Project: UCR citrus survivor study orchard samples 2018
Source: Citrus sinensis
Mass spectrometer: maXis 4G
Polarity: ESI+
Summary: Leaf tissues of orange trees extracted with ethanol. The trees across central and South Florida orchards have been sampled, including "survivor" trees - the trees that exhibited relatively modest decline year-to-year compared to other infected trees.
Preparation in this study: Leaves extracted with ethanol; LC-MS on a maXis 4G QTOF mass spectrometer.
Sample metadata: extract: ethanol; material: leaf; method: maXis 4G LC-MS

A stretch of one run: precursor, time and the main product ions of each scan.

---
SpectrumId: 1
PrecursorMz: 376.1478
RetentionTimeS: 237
mz: [99.0435,130.0652,131.0703,136.0093,170.0602,171.0630,209.0804,225.0536,259.0888,292.0977,301.0337,302.0366,312.1186,323.1003,327.1239,331.0854,335.1073,345.0625,359.0820,360.0890,361.0883,376.1469]
intensity: [12,286,21,11,44,21,11,16,18,13,16,12,21,24,16,11,11,26,21,50,26,999]

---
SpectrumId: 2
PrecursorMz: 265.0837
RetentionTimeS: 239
mz: [96.0888,102.0620,116.0614,134.0382,158.9973,171.1154,187.0364,189.0952,195.0544,201.0440,205.1224,205.1639,209.0754,219.1011,223.0884,224.1136,238.1543,247.0977,247.1428,253.3000,263.1129,265.0865]
intensity: [98,71,90,73,125,196,79,60,87,109,82,84,93,103,71,49,93,218,95,87,82,999]

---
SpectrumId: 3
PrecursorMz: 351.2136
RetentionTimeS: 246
mz: [127.0395,133.0704,149.0243,185.1313,234.2049,243.0868,244.1414,251.0708,257.2153,260.2342,266.0646,298.1752,301.0457,306.0899,309.0971,315.2266,321.1554,332.0846,336.0989,349.1437,349.2064,351.2143]
intensity: [14,15,18,17,18,19,13,12,12,13,15,13,13,17,15,12,13,14,19,143,14,999]

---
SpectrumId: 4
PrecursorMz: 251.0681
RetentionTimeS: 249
mz: [82.0390,111.0795,122.0468,123.0778,129.0709,133.0269,163.1124,166.0907,176.0922,179.8837,180.9978,191.0644,195.0672,195.0944,203.1780,204.0290,206.0695,226.9259,233.1147,251.0685]
intensity: [76,55,66,72,54,32,32,90,61,24,58,66,91,36,43,44,36,30,32,999]

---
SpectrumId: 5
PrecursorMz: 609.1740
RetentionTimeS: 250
mz: [121.1033,123.1186,137.1330,147.0438,207.0630,289.0542,291.2656,301.0683,303.0905,305.2460,349.1396,350.1439,351.0899,351.2100,381.0943,382.0959,383.0930,395.2500,467.2932,571.3148,607.2674,607.3492]
intensity: [46,89,36,180,83,41,41,38,53,134,155,33,42,146,999,204,53,35,62,37,76,43]

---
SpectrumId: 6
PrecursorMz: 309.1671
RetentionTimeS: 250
mz: [81.0699,95.0833,105.0696,107.0849,124.9949,131.0029,133.1030,145.1041,173.1006,175.0758,177.0445,187.0387,189.0687,193.1574,219.0128,240.1873,257.0820,267.1048,275.1974,292.2108,307.1611,309.1672]
intensity: [88,108,105,112,73,75,127,77,73,86,84,99,82,73,82,88,80,131,134,86,118,999]

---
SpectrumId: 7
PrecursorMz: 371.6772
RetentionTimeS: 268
mz: [105.0708,165.0586,181.0142,197.0602,242.0613,253.0495,271.0613,286.0814,299.0554,314.0818,315.0847,327.0540,327.1722,342.0732,343.0802,344.0836,345.0645,357.0969,359.0846,359.1081,360.0852,371.6729]
intensity: [114,83,156,82,86,81,442,565,192,433,212,100,105,534,999,191,133,194,144,118,996,352]

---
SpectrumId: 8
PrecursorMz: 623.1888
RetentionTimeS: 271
mz: [365.0636,380.0910,395.1106,396.1128,397.1170]
intensity: [117,31,999,247,53]

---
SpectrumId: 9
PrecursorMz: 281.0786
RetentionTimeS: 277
mz: [80.9654,84.0896,101.0513,102.9723,111.0428,121.0292,137.0954,155.1061,158.9996,165.0868,185.0657,210.0160,225.0964,233.1204,237.1557,238.0165,238.9632,245.2229,279.2514]
intensity: [392,324,486,446,459,446,999,365,257,513,378,365,338,378,365,338,243,365,365]

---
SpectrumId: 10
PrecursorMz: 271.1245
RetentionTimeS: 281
mz: [129.0303,137.0567,154.0800,155.0664,165.0562,168.0807,171.0897,182.0541,183.0675,194.0941,211.0919,211.1471,227.1224,228.1259,229.0877,229.1318,231.0522,243.1286,243.1535,253.0296,253.0554,254.0860]
intensity: [617,529,573,529,720,984,588,764,808,573,999,544,573,808,529,676,558,573,661,955,676,646]

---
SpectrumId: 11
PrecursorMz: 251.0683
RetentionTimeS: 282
mz: [106.0640,112.9807,118.0728,136.0844,136.1105,142.0757,142.0925,157.0852,174.1367,183.0604,186.9951,193.0831,228.0908,233.1490,238.0477,251.0699]
intensity: [88,64,81,127,61,88,103,78,93,34,66,103,68,68,76,999]

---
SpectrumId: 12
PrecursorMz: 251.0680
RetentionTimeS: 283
mz: [120.0502,128.0590,131.0487,131.1020,135.0059,135.0842,144.0927,162.1396,179.0494,196.9784,203.1450,225.0189,228.0447,247.0219,251.0711]
intensity: [70,89,106,40,80,53,40,34,76,57,68,49,57,28,999]

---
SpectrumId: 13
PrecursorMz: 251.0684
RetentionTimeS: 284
mz: [95.0852,125.0561,148.0831,164.0803,165.0492,165.0948,167.0351,177.0452,179.0734,186.0419,195.0645,208.9372,233.1202,235.1353,235.1690,251.0688]
intensity: [107,96,101,62,84,31,62,90,70,93,98,68,39,70,62,999]

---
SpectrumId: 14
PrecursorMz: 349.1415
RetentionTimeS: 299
mz: [84.0796,84.9551,107.0823,109.1033,133.1027,137.0972,149.0215,174.1984,194.0480,195.0653,215.0661,225.0561,244.1810,251.0250,267.1252,316.0510,325.0825,331.0795,332.0714,340.6583,347.1077,349.1421]
intensity: [74,76,78,74,111,72,100,72,111,80,109,89,103,83,72,78,123,78,85,91,227,999]

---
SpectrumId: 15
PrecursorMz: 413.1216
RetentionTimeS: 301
mz: [83.0547,85.0279,123.0348,151.1521,161.0948,187.1161,201.0081,223.1054,229.0873,235.0467,251.0246,281.0757,298.2496,304.0538,317.0614,319.1115,376.6894,395.2891,401.1238,411.1053,411.1936,413.1249]
intensity: [70,68,61,58,65,86,70,62,107,75,73,61,68,62,58,72,73,72,65,291,78,999]

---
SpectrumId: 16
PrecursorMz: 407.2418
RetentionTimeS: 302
mz: [165.0548,183.0287,184.0324,191.0699,193.0134,208.0372,211.0245,213.0309,225.0761,226.0486,241.0710,242.0831,243.0779,296.9432,324.6707,369.1108,375.0654,387.1288,405.1545,407.2447]
intensity: [51,178,36,51,49,45,274,30,34,306,999,44,32,30,32,33,55,32,488,225]

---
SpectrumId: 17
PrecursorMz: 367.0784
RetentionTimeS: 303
mz: [131.0049,134.1120,138.0879,150.0873,159.1171,161.1018,165.0701,174.1110,185.1353,191.0214,193.0598,194.1080,207.0273,211.0261,213.0913,221.1477,228.0699,266.2802,301.0906,351.2343,354.6514,365.0936]
intensity: [820,624,785,874,589,803,838,571,606,732,589,660,999,803,624,767,642,678,660,589,606,696]

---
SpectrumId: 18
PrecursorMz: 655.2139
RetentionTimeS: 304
mz: [233.0038,263.0507,395.0676,397.0893,410.0925,412.1091,425.1207,426.1243,427.1364,428.1384,429.1456,445.1478]
intensity: [43,187,75,36,41,68,792,154,999,221,43,66]

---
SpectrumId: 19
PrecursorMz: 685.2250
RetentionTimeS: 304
mz: [149.0228,229.0892,233.0052,263.0508,264.0566,295.0703,330.1074,345.1079,395.0838,396.0780,410.0876,412.1072,425.1190,426.1205,427.1373,428.1379,429.1439,445.1476]
intensity: [31,35,49,124,71,50,39,42,104,59,95,36,823,170,999,207,37,81]

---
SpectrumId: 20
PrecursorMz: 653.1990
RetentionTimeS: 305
mz: [395.0722,410.0951,425.1216,426.1266,427.1363,428.1413]
intensity: [76,101,999,254,258,37]

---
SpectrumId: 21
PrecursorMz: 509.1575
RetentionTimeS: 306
mz: [173.0179,229.0863,243.2189,251.0666,252.0681,265.0844,266.0888,267.0955,269.0842,270.0824,280.1326,280.9171,281.0786,282.0824,283.0860,296.0729,299.0879,300.0953,346.1978,348.6929,351.2526,373.1825]
intensity: [52,48,33,602,175,113,41,50,91,43,44,44,999,212,35,40,211,72,36,46,44,48]

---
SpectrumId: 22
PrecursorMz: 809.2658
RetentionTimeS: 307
mz: [211.0611,312.0968,315.0840,327.0846,329.1062,340.0905,343.0825,357.0976,373.1293,374.1324,375.1350,403.1391]
intensity: [152,33,37,45,31,34,119,43,999,184,47,42]

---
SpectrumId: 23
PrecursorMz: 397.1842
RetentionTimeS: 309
mz: [95.1324,145.0539,195.1118,201.0202,228.1348,228.7622,229.0841,243.0487,265.0935,281.0841,317.0913,331.0525,332.1658,338.1477,344.1617,347.1559,366.3868,386.1127,395.1012,395.1617,395.2539,397.1837]
intensity: [29,32,27,27,29,37,33,32,34,52,30,72,29,32,26,27,29,34,63,56,44,999]

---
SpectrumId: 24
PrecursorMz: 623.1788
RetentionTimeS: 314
mz: [311.0312,320.0389,363.0500,371.0603,372.0519,373.0938,386.0468,392.0639,393.0649,400.0773,401.0717,402.0709,407.0862,409.0871,410.0789,416.0941,425.1170,440.1262,593.1297,615.6600,616.1677,623.1787]
intensity: [63,40,52,38,54,60,37,115,48,63,849,102,65,197,82,218,47,43,43,41,43,999]

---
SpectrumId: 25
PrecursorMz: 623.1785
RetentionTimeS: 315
mz: [147.1164,296.0191,305.0322,318.0539,350.0797,362.0533,364.0464,365.1012,366.1039,371.0656,373.0865,395.0976,397.0880,401.0735,402.0704,409.0823,410.1132,416.0919,425.1124,440.1280,567.3394,623.1794]
intensity: [37,47,46,37,96,49,40,999,194,100,99,42,285,292,45,65,40,215,102,37,42,388]

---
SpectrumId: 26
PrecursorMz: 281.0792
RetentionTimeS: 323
mz: [108.0555,111.0801,119.0851,121.0991,133.1040,152.0283,156.0203,163.1121,173.0486,190.1300,196.9681,209.0597,215.0280,242.1397,244.0335,246.1212,252.0533,252.0961,256.0544,267.0931,277.0762,281.0781]
intensity: [94,94,102,80,94,134,80,71,100,125,85,120,71,85,83,148,74,128,120,105,100,999]

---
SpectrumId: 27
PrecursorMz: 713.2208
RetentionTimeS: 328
mz: [425.0829,426.0844,440.1081,441.1110,455.1315,456.1362]
intensity: [209,47,137,31,999,198]

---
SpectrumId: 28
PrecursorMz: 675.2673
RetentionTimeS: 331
mz: [195.0690,201.0293,229.0829,323.1424,326.0942,349.1423,355.1780,403.1360,413.1241,414.1231,444.1825,458.1552,472.1546,497.1834,498.1688,517.1984,573.2397,633.2629,634.2543,641.2067,673.2959,675.2632]
intensity: [171,148,159,221,164,143,136,141,171,131,297,206,184,131,148,161,169,262,307,169,231,999]

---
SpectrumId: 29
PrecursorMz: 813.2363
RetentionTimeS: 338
mz: [365.0633,366.0673,380.0871,395.1106,396.1146,397.1181,441.1180]
intensity: [246,45,99,999,210,40,106]

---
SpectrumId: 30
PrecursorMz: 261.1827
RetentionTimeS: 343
mz: [133.1006,161.0624,174.0667,189.0533,190.0555,201.0530,202.0578,203.1802,205.0467,215.0696,218.0512,219.1719,226.0588,228.0744,229.0506,230.0517,243.1007,244.0701,245.0742,259.0958,259.1704,261.1837]
intensity: [128,118,87,191,134,191,172,99,182,91,199,88,118,191,331,580,331,177,114,999,155,896]

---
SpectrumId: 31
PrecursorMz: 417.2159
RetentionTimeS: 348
mz: [116.0718,135.0865,165.0531,242.1175,268.1080,328.0582,331.0460,343.0841,346.0674,346.6764,351.6707,361.0886,362.0927,371.0795,374.0637,374.7079,389.0867,390.0941,403.2157,403.7189,404.1169,417.2161]
intensity: [23,30,25,25,27,98,45,23,112,64,28,106,36,68,22,27,506,42,51,23,82,999]

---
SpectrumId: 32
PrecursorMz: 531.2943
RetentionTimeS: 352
mz: [97.0652,229.0892,240.1782,250.1699,259.0956,270.0929,292.0840,306.1830,315.1660,327.1728,367.1822,367.2453,368.2482,372.6914,414.2120,415.0976,417.2184,427.6940,497.0994,529.2275,529.2766,531.2945]
intensity: [12,12,11,19,28,12,12,13,13,12,21,250,51,15,14,13,33,12,18,13,22,999]

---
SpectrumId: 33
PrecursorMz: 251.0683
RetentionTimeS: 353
mz: [85.0697,93.0695,94.0707,97.0639,100.9043,107.0880,147.1168,149.0618,199.1483,207.1719,211.0095,215.0956,217.0268,219.0739,220.0108,225.0276,234.0250,235.1671,242.0424,249.0491,249.1799,251.0699]
intensity: [90,93,82,96,85,115,88,85,115,77,145,88,79,99,112,101,129,120,208,101,203,999]

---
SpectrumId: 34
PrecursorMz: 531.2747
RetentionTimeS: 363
mz: [111.0448,116.0694,118.0872,119.0852,120.0880,133.0641,263.1279,531.2716]
intensity: [33,30,43,999,112,111,78,105]

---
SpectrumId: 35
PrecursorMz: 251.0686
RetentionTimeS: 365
mz: [105.0720,119.0831,121.1006,124.9905,133.1003,159.1134,173.1370,175.0972,178.0436,182.0477,184.0678,190.1405,193.0128,196.0644,204.1821,211.1406,240.0924,241.0551,246.0531,248.1085,249.1959,251.0701]
intensity: [37,36,33,38,37,32,35,35,43,45,59,32,59,33,36,45,39,36,50,55,43,999]

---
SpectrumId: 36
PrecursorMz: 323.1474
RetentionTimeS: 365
mz: [141.0160,159.0787,175.1499,182.0680,211.0782,218.1116,233.1021,239.0706,241.0519,242.0809,255.0682,270.0753,281.0801,282.0833,291.0851,297.1108,299.0889,313.0505,313.2235,316.7239,321.1443,323.1475]
intensity: [12,15,15,13,28,16,13,28,25,25,16,109,238,41,15,15,38,34,16,13,25,999]

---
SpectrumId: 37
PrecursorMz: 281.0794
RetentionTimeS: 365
mz: [81.0692,82.0648,94.0682,105.0529,140.1046,141.0171,143.1035,165.0679,165.9864,168.0800,179.0651,185.0571,193.1043,201.1643,211.1451,212.0520,217.1271,223.0784,252.0303,263.1740,279.1900,281.0786]
intensity: [256,156,256,152,133,147,133,118,166,133,147,194,142,109,152,114,118,147,156,189,142,999]

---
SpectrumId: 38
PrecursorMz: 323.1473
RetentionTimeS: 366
mz: [135.1153,137.0589,155.0867,183.0778,213.0216,213.0524,226.0365,227.0575,241.0485,255.0564,256.0584,270.0773,281.0797,281.1348,282.0817,285.1122,297.1151,299.0914,300.0943,308.1457,321.1964,323.1489]
intensity: [19,18,24,26,23,32,20,37,36,87,29,474,90,18,61,19,23,39,20,18,17,999]

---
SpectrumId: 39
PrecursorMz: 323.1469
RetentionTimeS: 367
mz: [125.8552,178.0795,184.0910,189.0564,209.0719,215.0492,226.0659,239.0733,241.0480,255.0551,267.0803,270.0773,271.0927,281.0805,282.0818,285.1164,290.0766,297.1256,299.0887,300.0956,303.0490,323.1484]
intensity: [19,21,17,26,14,17,15,16,29,37,22,227,18,228,29,23,25,16,41,23,15,999]

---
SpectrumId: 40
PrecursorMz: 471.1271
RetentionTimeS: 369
mz: [131.0034,147.0308,156.0350,158.9948,165.0559,175.0408,229.0831,239.0567,243.1010,291.0555,293.0565,304.2663,317.1770,335.1684,335.1919,358.1658,358.6635,359.1711,445.1716,468.1269,469.1337,471.1305]
intensity: [65,48,35,39,173,60,156,83,56,36,66,86,60,38,50,602,193,54,38,41,41,999]

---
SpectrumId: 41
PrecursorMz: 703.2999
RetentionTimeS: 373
mz: [317.1745,469.1546,470.1561,482.1590,483.1653,484.1673,496.1748,497.1820,498.1870,499.1859,556.1957,557.2004,630.2321,657.2587,658.2644,659.2636,660.2651,685.2863,699.3555,700.3609,701.3668,703.2996]
intensity: [117,62,50,71,168,95,41,308,139,88,54,45,54,146,189,118,46,89,120,214,85,999]

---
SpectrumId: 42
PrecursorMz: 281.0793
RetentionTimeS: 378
mz: [106.0745,107.0879,109.1056,113.0612,133.0667,153.0694,155.1436,159.1210,161.1199,164.1153,165.0471,203.1779,205.1945,210.1090,220.1549,243.1128,247.0968,263.2083,265.0309,273.0488,279.2365,281.0815]
intensity: [60,95,99,49,267,79,77,84,60,99,64,99,71,57,73,55,77,57,57,93,101,999]

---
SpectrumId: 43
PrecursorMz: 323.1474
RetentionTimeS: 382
mz: [99.0777,132.0451,145.1026,181.0539,193.0450,213.0526,215.1739,229.0840,233.1893,239.0766,241.0494,263.0575,265.2023,271.0983,281.0809,282.0859,285.1181,297.1080,299.0967,311.1913,312.9590,323.1474]
intensity: [26,31,24,30,24,26,23,34,35,38,27,31,25,48,256,65,31,55,22,22,24,999]

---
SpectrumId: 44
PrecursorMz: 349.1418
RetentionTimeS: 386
mz: [95.0822,98.9754,107.0108,119.0842,120.9946,147.1191,149.0960,171.0789,179.1513,185.0466,194.0685,208.0998,210.0613,277.0779,290.0616,309.1933,312.1551,329.1283,333.2167,337.0932,346.0874,349.1439]
intensity: [59,59,50,58,47,47,61,56,50,59,75,68,82,47,50,56,54,54,54,48,61,999]

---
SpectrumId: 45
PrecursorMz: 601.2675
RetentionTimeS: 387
mz: [115.0360,125.0563,161.0292,212.9833,243.1789,249.0019,292.1214,299.0753,299.1406,300.1244,324.1500,341.0547,345.2358,375.2530,376.2588,377.2631,407.1561,554.0938,583.2453,584.2551,585.2660,601.2701]
intensity: [40,28,28,59,43,56,35,31,35,30,28,43,104,648,150,42,28,31,66,40,49,999]

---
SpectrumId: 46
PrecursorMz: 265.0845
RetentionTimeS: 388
mz: [97.1022,121.0322,121.9922,129.0564,135.0003,138.9688,141.0263,163.0887,165.0735,178.0196,200.0558,204.1067,209.1281,217.1085,218.0660,227.9863,240.0533,245.9604,247.0912,249.0361,253.9504,265.0865]
intensity: [92,120,150,113,70,123,95,83,74,70,89,74,104,113,110,77,120,80,132,107,98,999]

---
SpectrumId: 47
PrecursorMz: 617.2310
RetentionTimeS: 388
mz: [135.0452,184.9918,300.9873,303.0641,317.1762,318.1788,324.1588,330.1341,335.1852,337.2652,339.2458,361.2034,375.2165,389.0804,390.1300,443.6724,541.2142,542.2718,561.1968,570.2516,615.3292,617.2357]
intensity: [81,100,171,71,174,88,108,110,150,106,72,78,149,93,85,74,72,81,71,77,110,999]

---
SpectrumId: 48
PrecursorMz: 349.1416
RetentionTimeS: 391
mz: [82.0376,83.0483,85.0684,91.0522,105.0666,115.0437,137.0955,163.0414,185.0418,195.0633,208.0711,242.9732,245.0822,245.9644,250.1151,284.0901,285.1349,315.1635,328.1662,333.0283,347.2710,349.1426]
intensity: [69,75,62,72,55,59,59,65,59,67,89,67,55,77,62,87,69,64,80,55,106,999]

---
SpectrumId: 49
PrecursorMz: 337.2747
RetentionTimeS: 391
mz: [95.0837,123.0792,137.0614,137.1359,145.1014,149.0912,160.0772,165.1258,168.0587,193.1571,200.9527,209.0745,213.0581,229.0642,231.0761,266.1521,282.0773,319.2541,322.0768,324.8318,335.2077,337.2769]
intensity: [127,89,118,121,101,95,141,101,98,98,104,92,147,107,124,92,124,104,164,95,115,999]

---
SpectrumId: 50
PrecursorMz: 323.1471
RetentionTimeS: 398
mz: [113.0940,129.0741,140.9859,144.0594,145.0507,182.0905,201.0990,203.0310,209.0894,241.0494,255.0631,257.1500,267.0301,271.0988,281.0796,282.0800,285.0406,294.0759,299.0903,303.0531,315.1352,323.1472]
intensity: [27,30,26,26,26,26,27,27,40,37,29,39,33,38,248,68,37,37,50,32,32,999]

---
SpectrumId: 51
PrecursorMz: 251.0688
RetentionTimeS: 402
mz: [121.1045,133.1037,135.1165,137.0933,147.0457,148.1193,171.0447,178.0289,185.1322,196.0726,198.0638,228.0453,232.2894,243.1517,247.0901,251.0669]
intensity: [85,74,57,77,71,63,79,49,57,68,96,96,110,90,101,999]

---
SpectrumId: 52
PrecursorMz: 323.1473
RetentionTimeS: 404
mz: [151.1133,173.0603,173.1330,181.1503,183.0783,184.1316,185.0590,209.1306,213.0549,215.1348,225.0883,225.1368,255.0613,257.0616,264.1082,268.1322,281.0807,282.0805,299.0919,305.0726,321.2003,323.1470]
intensity: [44,33,33,39,33,41,51,39,90,34,37,38,82,45,44,36,402,97,51,36,54,999]

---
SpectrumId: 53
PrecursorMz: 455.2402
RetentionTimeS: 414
mz: [86.0977,133.0938,150.1393,175.0333,187.0359,229.0861,230.0911,237.1681,242.1643,282.2760,291.1932,292.1949,324.6895,325.1773,331.0497,374.1000,392.1517,401.1259,415.2001,452.3530,453.3032,455.2403]
intensity: [32,25,21,23,42,214,36,21,21,42,175,25,22,36,22,28,21,21,31,44,22,999]

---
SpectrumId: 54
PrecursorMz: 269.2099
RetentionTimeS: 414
mz: [117.0685,145.0630,159.0438,160.0546,163.0901,173.0605,174.0684,187.0753,187.1187,188.1140,201.0587,203.0755,213.0918,214.0539,215.0700,229.0812,229.9632,242.1197,242.9522,243.1360,247.1590,269.2101]
intensity: [20,40,22,51,24,99,17,51,19,29,179,47,18,23,47,25,19,23,23,23,25,999]

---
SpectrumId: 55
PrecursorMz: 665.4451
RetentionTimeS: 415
mz: [131.0017,147.1149,165.0575,187.1071,243.1702,277.1371,317.1776,346.2508,382.1653,391.6805,393.0253,407.2539,410.1942,419.1064,425.1216,440.2149,534.2977,535.2956,552.0880,662.2070,662.4968,665.4467]
intensity: [8,12,11,12,9,17,11,11,9,10,8,10,9,9,9,10,26,11,8,9,12,999]

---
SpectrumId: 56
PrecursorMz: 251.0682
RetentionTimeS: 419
mz: [79.0539,81.0690,95.0845,107.0859,109.0987,120.0415,125.0222,132.9853,137.1353,151.1179,153.0554,177.0539,178.0599,190.0763,198.9572,205.0400,205.0803,211.0903,212.9453,237.1160,245.1261,251.0699]
intensity: [134,127,93,90,127,100,96,107,138,124,107,145,117,124,96,107,103,114,117,100,110,999]

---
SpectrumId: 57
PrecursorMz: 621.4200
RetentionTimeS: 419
mz: [229.0894,286.9924,319.1949,389.1203,395.1344,397.0867,427.2160,438.2061,446.1612,461.2972,539.2249,565.2460,566.2514,578.2577,584.2460,600.2527,617.4135,618.2815,618.4310,619.2758,619.3770,621.4194]
intensity: [35,25,13,16,17,19,14,16,13,22,33,21,17,14,14,22,15,14,13,42,46,999]

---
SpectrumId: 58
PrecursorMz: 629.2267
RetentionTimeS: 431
mz: [218.0074,222.0635,226.1637,319.1121,410.0858,440.1444,441.1915,467.1800,468.1750,469.1833,470.1952,496.1666,512.2833,513.2041,541.2154,569.2012,570.2101,571.2210,597.2047,627.2717,627.3361,629.2285]
intensity: [136,178,133,166,191,250,239,225,175,158,164,228,175,200,341,888,608,142,283,200,172,999]

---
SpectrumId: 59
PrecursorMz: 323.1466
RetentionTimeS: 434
mz: [137.0976,143.0005,204.1852,206.2000,211.0786,213.0558,228.0725,229.0499,230.0911,239.0715,241.0480,253.1220,258.0482,267.1661,281.0764,281.1172,282.0794,290.0893,299.0897,305.2688,312.7534,323.1475]
intensity: [47,49,36,39,39,56,71,50,35,53,55,35,37,35,324,35,128,34,95,79,34,999]

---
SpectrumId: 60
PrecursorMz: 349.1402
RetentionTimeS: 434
mz: [84.0614,89.0582,135.0802,161.0397,163.0514,170.0727,185.1450,195.1213,196.1254,236.1349,247.1982,251.0922,283.2564,298.0903,299.1193,325.0922,333.0473,333.0895,340.1866,347.1108,347.2206,349.1390]
intensity: [82,73,77,68,88,66,90,71,79,73,66,66,84,71,68,79,106,79,101,71,123,999]

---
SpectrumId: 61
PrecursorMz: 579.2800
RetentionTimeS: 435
mz: [162.0671,168.0020,230.9933,253.1009,309.1832,313.2720,319.2244,330.0698,331.0775,345.0961,346.0948,349.1415,350.1515,353.2664,354.2721,419.2715,459.2744,483.1750,485.2583,577.3047,577.3792,579.2771]
intensity: [35,34,46,39,36,39,40,126,71,114,69,313,62,720,194,39,40,36,37,64,115,999]

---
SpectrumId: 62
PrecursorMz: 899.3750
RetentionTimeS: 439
mz: [153.0187,154.0205,179.0337,195.0279,219.0284,221.0458,227.0402,245.0503,263.0545,281.0672,333.0435,347.0201,465.2288,573.2526,574.2493,591.2656,592.2617,597.2631,633.2739,701.2946,719.3187,738.3386]
intensity: [858,164,999,82,89,201,109,74,173,125,107,119,154,478,189,302,268,75,94,115,230,79]

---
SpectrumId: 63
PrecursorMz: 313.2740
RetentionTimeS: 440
mz: [95.0843,103.0740,109.1010,135.1220,151.1077,177.0159,179.1079,215.0302,222.9976,233.9955,255.7391,257.0816,257.1201,257.2451,258.0791,261.1042,269.1855,287.6822,297.2436,301.0642,311.2047,313.2773]
intensity: [124,124,209,121,128,238,124,245,143,157,212,183,135,201,161,161,128,128,135,132,165,999]
